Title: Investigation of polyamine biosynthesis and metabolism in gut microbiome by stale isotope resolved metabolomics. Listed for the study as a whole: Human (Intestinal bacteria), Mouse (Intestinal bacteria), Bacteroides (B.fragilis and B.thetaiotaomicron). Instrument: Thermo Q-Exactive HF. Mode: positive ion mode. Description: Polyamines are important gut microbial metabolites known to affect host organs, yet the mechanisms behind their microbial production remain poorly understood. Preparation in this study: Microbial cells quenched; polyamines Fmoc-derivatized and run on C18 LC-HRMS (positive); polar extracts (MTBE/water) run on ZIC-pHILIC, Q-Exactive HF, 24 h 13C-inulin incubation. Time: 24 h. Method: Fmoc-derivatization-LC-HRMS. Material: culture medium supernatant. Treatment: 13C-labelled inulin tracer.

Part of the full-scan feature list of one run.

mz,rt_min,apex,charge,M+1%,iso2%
101.096,21.41,1.5e6,-,-,-
107.086,21.41,8.5e5,-,-,-
136.021,21.41,8.4e5,-,-,-
87.081,21.41,8.4e5,-,-,-
222.961,21.41,8.0e5,-,-,-
93.070,21.41,7.6e5,-,-,-
194.966,21.41,7.0e5,-,-,-
111.117,21.41,5.7e5,-,-,-
115.964,21.42,2.1e6,-,-,-
105.053,21.42,5.5e5,-,-,-
99.512,21.44,2.6e6,-,-,-
143.959,21.44,1.6e6,-,-,-
100.510,21.44,1.0e6,-,-,-
140.951,21.44,6.3e5,-,-,-
145.954,21.44,6.2e5,-,-,-
89.060,21.45,3.0e6,-,-,-
81.070,21.47,2.6e6,1,7,-
91.039,21.47,2.6e6,-,-,-
79.055,21.47,2.5e6,-,-,-
101.096,21.47,1.9e6,1,7,-
106.992,21.47,1.7e6,-,-,-
115.112,21.47,1.3e6,1,9,-
83.086,21.47,1.2e6,1,7,-
129.127,21.47,1.1e6,1,9,-
87.081,21.47,1.1e6,1,6,-
85.065,21.47,1.0e6,1,6,-
97.102,21.47,8.6e5,1,9,-
143.143,21.47,8.4e5,1,12,-
127.112,21.47,6.0e5,-,-,-
87.045,21.47,5.5e5,-,-,-
116.053,21.47,2.3e6,1,3,-
121.101,21.47,2.0e6,-,-,-
114.091,21.47,1.6e6,-,-,-
108.053,21.47,1.3e6,1,3,-
136.021,21.47,1.1e6,-,-,-
93.070,21.47,1.1e6,1,7,-
95.086,21.47,6.0e5,-,-,-
113.096,21.47,5.5e5,-,-,-
137.060,21.47,5.0e5,-,-,-
99.512,21.50,1.7e6,-,-,-
282.049,21.50,6.0e5,-,-,-
106.992,21.50,1.7e6,-,-,-
135.117,21.54,2.5e6,-,-,-
137.132,21.54,9.9e5,-,-,-
299.078,21.54,6.1e5,-,-,-
136.021,21.54,1.2e6,-,-,-
149.045,21.54,5.4e5,-,-,-
131.162,21.87,6.9e5,-,-,-
116.053,21.87,2.7e6,1,6,-
279.159,21.87,2.7e6,1,18,-
83.086,21.87,1.5e6,-,-,-
129.127,21.87,1.5e6,-,-,-
85.065,21.87,1.5e6,-,-,-
140.951,21.87,1.5e6,-,-,-
137.132,21.87,1.4e6,-,-,-
205.086,21.87,1.3e6,-,-,-
298.081,21.87,1.2e6,-,-,-
143.143,21.87,1.2e6,1,11,-
159.969,21.87,1.0e6,-,-,-
149.045,21.87,1.0e6,-,-,-
299.079,21.87,9.0e5,-,-,-
127.112,21.87,8.6e5,-,-,-
301.058,21.87,8.4e5,-,-,-
391.284,21.87,8.2e5,1,26,-
109.101,21.87,7.7e5,-,-,-
119.086,21.87,7.4e5,-,-,-
176.972,21.87,5.1e5,-,-,-
130.008,21.91,2.0e6,-,-,-
100.510,21.91,6.5e5,-,-,-
113.964,21.92,3.1e6,1,2,-
121.101,21.92,2.6e6,-,-,-
136.021,21.92,1.7e6,-,-,-
106.992,21.92,1.6e6,-,-,-
140.951,21.92,1.5e6,-,-,-
105.053,21.92,9.9e5,-,-,-
279.159,21.92,2.5e6,1,20,-
97.102,21.92,1.3e6,-,-,-
159.969,21.92,1.1e6,-,-,-
299.079,21.92,9.1e5,-,-,-
391.284,21.92,8.2e5,-,-,-
91.039,21.93,3.1e6,-,-,-
87.081,21.93,1.3e6,-,-,-
298.081,21.93,1.2e6,-,-,-
205.086,21.93,1.2e6,-,-,-
300.060,21.93,1.1e6,-,-,-
81.045,21.93,9.5e5,-,-,-
127.112,21.93,9.4e5,-,-,-
143.959,21.94,8.1e5,-,-,-
282.050,21.96,1.2e6,-,-,-
283.047,21.96,6.3e5,-,-,-
355.069,21.97,8.0e5,-,-,-
98.512,21.98,1.7e6,-,-,-
90.055,21.98,1.5e6,-,-,-
391.284,21.98,9.5e5,-,-,-
87.092,21.98,6.9e5,-,-,-
106.050,21.98,6.2e5,-,-,-
148.977,21.98,5.6e5,-,-,-
103.087,21.98,5.1e5,-,-,-
101.096,21.99,2.3e6,1,6,-
92.062,21.99,1.8e6,1,6,-
95.086,21.99,1.1e6,1,10,-
91.055,21.99,9.5e5,-,-,-
106.078,21.99,7.0e5,-,-,-
123.079,21.99,6.9e5,-,-,-
105.034,21.99,5.1e5,-,-,-
81.045,21.99,1.6e6,-,-,-
111.117,21.99,1.1e6,1,10,-
124.087,21.99,7.4e5,-,-,-
85.040,21.99,5.4e5,-,-,-
137.132,22.00,1.5e6,-,-,-
83.086,22.00,1.5e6,1,8,-
85.065,22.00,1.4e6,-,-,-
298.081,22.00,1.2e6,-,-,-
225.060,22.00,9.2e5,-,-,-
150.027,22.00,9.1e5,-,-,-
225.043,22.00,9.1e5,-,-,-
181.064,22.00,8.4e5,-,-,-
149.132,22.00,4.9e5,-,-,-
109.101,22.03,9.7e5,-,-,-
107.086,22.04,1.9e6,-,-,-
136.021,22.04,1.7e6,-,-,-
301.058,22.04,8.3e5,-,-,-
87.081,22.05,1.4e6,1,7,-
113.096,22.05,7.8e5,-,-,-
133.101,22.06,5.8e5,-,-,-
280.162,22.06,5.0e5,-,-,-
121.101,22.10,2.6e6,-,-,-
90.055,22.10,1.4e6,-,-,-
98.512,22.10,9.6e5,-,-,-
123.117,22.10,9.2e5,-,-,-
301.058,22.10,8.9e5,-,-,-
149.045,22.10,8.1e5,-,-,-
100.084,22.10,7.4e5,-,-,-
106.050,22.10,5.6e5,-,-,-
282.050,22.12,1.1e6,-,-,-
283.047,22.12,6.4e5,-,-,-
115.964,22.13,2.1e6,-,-,-
115.112,22.13,1.8e6,-,-,-
83.086,22.13,1.5e6,1,10,-
143.143,22.13,1.2e6,-,-,-
111.117,22.13,1.1e6,-,-,-
127.112,22.13,9.8e5,-,-,-
99.513,22.14,2.6e6,-,-,-
87.081,22.14,1.4e6,-,-,-
100.510,22.14,1.1e6,-,-,-
143.959,22.14,1.1e6,-,-,-
117.960,22.14,9.0e5,-,-,-
108.518,22.14,8.1e5,-,-,-
80.050,22.14,7.3e5,-,-,-
116.972,22.14,7.2e5,-,-,-
146.961,22.14,7.1e5,-,-,-
184.985,22.14,7.0e5,-,-,-
186.956,22.14,5.1e5,-,-,-
106.992,22.14,1.6e6,-,-,-
130.008,22.14,1.6e6,-,-,-
176.972,22.14,8.2e5,-,-,-
176.013,22.14,6.2e5,-,-,-
130.966,22.16,1.5e6,-,-,-
148.977,22.16,5.0e5,-,-,-
113.964,22.16,2.8e6,-,-,-
106.050,22.16,6.5e5,-,-,-
149.045,22.17,7.4e5,-,-,-
279.159,22.18,2.7e6,1,19,-
143.143,22.18,1.1e6,1,12,-
300.060,22.18,1.1e6,-,-,-
373.097,22.18,6.9e5,-,-,-
81.045,22.19,1.4e6,-,-,-
101.071,22.19,1.0e6,-,-,-
99.056,22.19,7.4e5,-,-,-
87.092,22.19,7.3e5,-,-,-
85.077,22.19,6.4e5,-,-,-
92.062,22.19,1.0e6,-,-,-
117.091,22.19,5.6e5,-,-,-
106.078,22.19,4.9e5,-,-,-
224.063,22.20,1.2e6,1,11,-
299.079,22.20,9.6e5,-,-,-
121.101,22.21,2.5e6,1,12,-
85.065,22.21,1.4e6,-,-,-
93.070,22.21,1.4e6,1,11,-
298.081,22.21,1.3e6,1,8,-
103.076,22.21,6.5e5,-,-,-
111.081,22.21,5.0e5,-,-,-
114.092,22.21,2.4e6,-,-,-
129.127,22.21,1.5e6,-,-,-
75.027,22.21,5.3e5,-,-,-
101.096,22.22,2.4e6,-,-,-
205.086,22.22,1.4e6,1,15,-
111.117,22.22,1.1e6,1,12,-
87.045,22.22,8.3e5,-,-,-
115.964,22.23,1.9e6,-,-,-
139.112,22.23,1.6e6,-,-,-
214.089,22.23,1.2e6,-,-,-
143.107,22.23,5.6e5,-,-,-
145.122,22.23,5.3e5,-,-,-
129.127,22.23,1.4e6,-,-,-
372.101,22.24,1.0e6,-,-,-
391.284,22.24,9.3e5,-,-,-
271.263,22.24,7.2e5,-,-,-
149.977,22.24,5.4e5,-,-,-
161.096,22.24,5.0e5,1,19,-
116.053,22.24,2.8e6,1,4,-
121.101,22.24,2.7e6,-,-,-
171.149,22.24,2.5e6,-,-,-
159.065,22.24,7.4e5,-,-,-
137.060,22.24,6.6e5,-,-,-
99.513,22.25,1.3e6,-,-,-
97.065,22.25,6.6e5,1,10,-
108.518,22.25,5.4e5,-,-,-
102.092,22.25,5.2e5,-,-,-
141.959,22.26,2.6e6,-,-,-
108.053,22.26,1.7e6,-,-,-
123.117,22.26,8.8e5,-,-,-
123.044,22.26,7.4e5,-,-,-
121.065,22.27,7.1e5,-,-,-
